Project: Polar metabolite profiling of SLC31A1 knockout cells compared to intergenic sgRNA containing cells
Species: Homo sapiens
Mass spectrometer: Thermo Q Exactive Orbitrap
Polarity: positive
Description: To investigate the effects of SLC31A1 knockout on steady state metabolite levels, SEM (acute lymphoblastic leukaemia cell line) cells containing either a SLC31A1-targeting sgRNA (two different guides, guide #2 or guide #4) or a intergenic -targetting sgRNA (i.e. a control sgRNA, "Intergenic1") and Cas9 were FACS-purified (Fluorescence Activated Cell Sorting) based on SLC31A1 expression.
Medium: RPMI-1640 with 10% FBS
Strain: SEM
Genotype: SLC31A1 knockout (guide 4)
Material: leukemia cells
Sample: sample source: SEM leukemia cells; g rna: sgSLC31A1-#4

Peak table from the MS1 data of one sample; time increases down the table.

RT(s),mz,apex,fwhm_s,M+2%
172,431.036,1.9e6,23,-
172,208.154,6.3e5,17,-
172,175.050,4.0e5,17,-
172,282.097,3.6e5,51,-
172,399.170,2.7e5,45,-
173,157.049,1.8e6,13,-
173,232.081,8.9e5,12,-
173,139.039,8.2e5,15,-
173,324.084,7.2e5,33,-
173,229.082,6.4e5,21,-
173,125.034,4.8e5,14,-
173,235.071,4.4e5,20,-
173,158.117,4.1e5,13,-
173,303.133,3.5e5,20,-
174,210.076,1.3e6,23,-
174,143.045,5.4e5,10,-
174,211.071,5.1e5,26,-
174,235.119,3.4e5,20,-
174,295.092,3.3e5,35,-
174,74.096,2.9e5,99,-
174,272.112,2.9e5,44,-
174,86.096,2.8e5,30,-
174,345.162,2.7e5,32,-
174,313.136,2.7e5,24,-
174,310.068,2.3e5,28,-
175,85.076,1.5e6,6,-
175,155.028,1.1e6,5,-
175,134.081,9.5e5,14,-
175,103.086,6.2e5,6,-
175,338.080,4.0e5,14,-
175,158.064,3.9e5,10,-
175,120.044,2.9e5,17,-
175,122.060,2.7e5,23,-
175,160.087,2.6e5,14,-
175,243.037,2.6e5,14,-
177,108.068,1.6e6,13,-
177,155.031,1.4e6,13,-
177,227.066,8.8e5,16,-
177,166.097,6.9e5,52,-
177,135.055,6.6e5,28,-
177,432.039,4.3e5,22,-
177,191.093,3.2e5,31,-
177,309.107,3.0e5,52,-
177,269.077,2.8e5,13,-
177,225.123,2.4e5,21,-
177,236.055,2.2e5,54,-
177,216.123,2.2e5,18,-
178,177.066,1.7e6,16,-
178,163.067,8.1e5,9,-
178,168.077,6.9e5,14,-
178,100.076,6.2e5,26,-
178,73.076,5.9e5,9,-
178,184.097,5.5e5,18,-
178,297.161,5.3e5,7,-
178,138.068,4.2e5,14,-
178,273.108,4.2e5,28,-
178,234.037,4.1e5,14,-
178,217.064,4.0e5,21,-
178,161.044,3.9e5,14,-
178,243.050,3.8e5,16,-
178,761.990,3.3e5,14,-
178,192.065,3.1e5,41,-
178,271.081,2.9e5,55,-
178,311.123,2.5e5,43,-
178,261.121,2.4e5,65,-
178,268.129,2.1e5,48,-
179,240.086,1.2e6,28,-
179,230.102,1.1e6,28,-
179,119.060,9.3e5,13,-
179,110.060,8.5e5,13,-
179,84.044,6.1e5,11,-
179,224.092,5.5e5,18,-
179,204.050,4.6e5,14,-
179,147.055,2.8e5,22,-
179,371.092,2.6e5,9,-
179,244.042,2.5e5,11,-
180,349.110,1.7e6,17,-
180,98.071,7.4e5,24,-
180,139.050,6.1e5,24,-
180,180.077,3.9e5,17,-
180,110.071,3.7e5,25,-
180,187.079,3.1e5,28,-
180,119.090,3.1e5,84,-
180,259.081,2.9e5,24,-
180,117.066,2.7e5,16,-
180,250.071,2.6e5,59,-
180,284.934,2.6e5,54,-
180,176.082,2.4e5,17,-
180,116.071,2.3e5,58,-
181,155.089,2.1e6,8,-
181,155.132,1.5e6,6,-
181,272.076,8.5e5,16,-
181,172.060,5.4e5,16,-
181,358.113,4.9e5,16,-
181,192.069,3.8e5,11,-
181,235.080,3.3e5,18,-
181,163.086,3.0e5,29,-
181,160.097,2.8e5,28,-
181,310.092,2.7e5,39,-
181,190.050,2.6e5,97,-
181,145.043,2.3e5,22,-
182,237.087,1.2e6,29,-
182,129.075,1.0e6,9,-
182,124.039,8.8e5,21,-
182,181.097,8.3e5,20,-
182,141.102,8.2e5,12,-
182,166.050,7.9e5,38,-
182,343.005,6.6e5,16,-
182,227.055,6.1e5,15,-
182,197.044,5.4e5,16,-
182,220.081,5.0e5,15,-
182,321.106,4.7e5,14,-
182,178.050,4.3e5,36,-
182,382.997,3.7e5,15,-
182,146.980,3.6e5,22,-
182,396.085,3.4e5,21,-
182,205.090,3.3e5,25,-
182,361.015,3.2e5,14,-
182,271.319,2.7e5,39,-
182,284.112,2.5e5,44,-
182,300.127,2.2e5,20,-
184,255.097,2.1e6,18,-
184,352.059,8.9e5,18,-
184,254.066,7.1e5,21,-
184,208.060,6.6e5,25,-
184,194.117,5.3e5,89,-
185,90.055,2.1e6,13,-
185,112.039,1.7e6,9,-
185,212.102,9.8e5,31,-
185,137.082,5.2e5,17,-
185,312.107,2.8e5,43,-
185,249.037,2.4e5,9,-
185,150.066,2.2e5,22,-
186,246.170,1.7e6,16,-
186,299.123,1.6e6,15,-
186,140.082,1.4e6,16,-
186,267.097,1.1e6,43,-
186,165.066,8.9e5,38,-
186,194.045,6.1e5,28,-
186,170.092,5.8e5,17,-
186,167.093,5.0e5,15,-
186,97.040,5.0e5,9,-
186,179.104,3.4e5,12,-
186,223.071,3.2e5,46,-
186,259.092,3.1e5,22,-
186,260.076,2.7e5,23,-
186,241.070,2.6e5,18,-
186,239.175,2.3e5,18,-
187,97.076,1.7e6,12,-
187,102.055,1.1e6,40,-
187,164.082,9.1e5,14,-
187,144.982,8.0e5,23,-
187,270.097,7.6e5,28,-
187,259.045,6.4e5,13,-
187,112.087,6.0e5,21,-
187,254.113,3.8e5,33,-
187,306.118,3.2e5,21,-
187,138.102,3.0e5,13,-
187,141.073,2.5e5,21,-
188,85.076,1.2e6,6,-
188,344.097,9.4e5,15,-
188,181.049,5.3e5,14,-
188,152.082,3.6e5,23,-
188,300.107,3.1e5,80,-
188,261.060,2.4e5,26,-
189,138.079,7.1e5,9,-
189,202.107,6.4e5,17,-
189,355.063,5.8e5,15,-
189,248.134,4.5e5,13,-
189,164.070,3.8e5,23,-
189,136.076,2.7e5,17,-
189,162.055,2.5e5,24,-
190,225.087,9.7e5,26,-
190,188.092,8.9e5,25,-
190,252.086,7.2e5,18,-
190,314.086,6.8e5,16,-
190,132.065,4.5e5,14,-
190,326.060,3.1e5,15,-
190,255.170,2.7e5,24,-
190,189.033,2.7e5,8,-
190,162.102,2.3e5,14,-
190,238.107,2.2e5,17,-
192,200.055,1.9e6,14,-
192,270.315,9.9e5,48,-
192,246.097,7.8e5,17,-
192,170.117,6.2e5,17,-
192,148.097,4.6e5,12,-
192,179.093,4.3e5,21,-
192,240.097,3.7e5,17,-
192,529.233,2.2e5,25,-
193,154.050,7.6e5,25,-
193,136.087,6.8e5,22,-
193,248.113,6.6e5,23,-
193,297.107,5.7e5,29,-
193,194.092,5.1e5,30,-
193,189.076,3.8e5,16,-
193,173.044,3.3e5,9,-
193,313.102,3.0e5,15,-
193,253.082,2.3e5,75,-
194,128.071,8.7e5,17,-
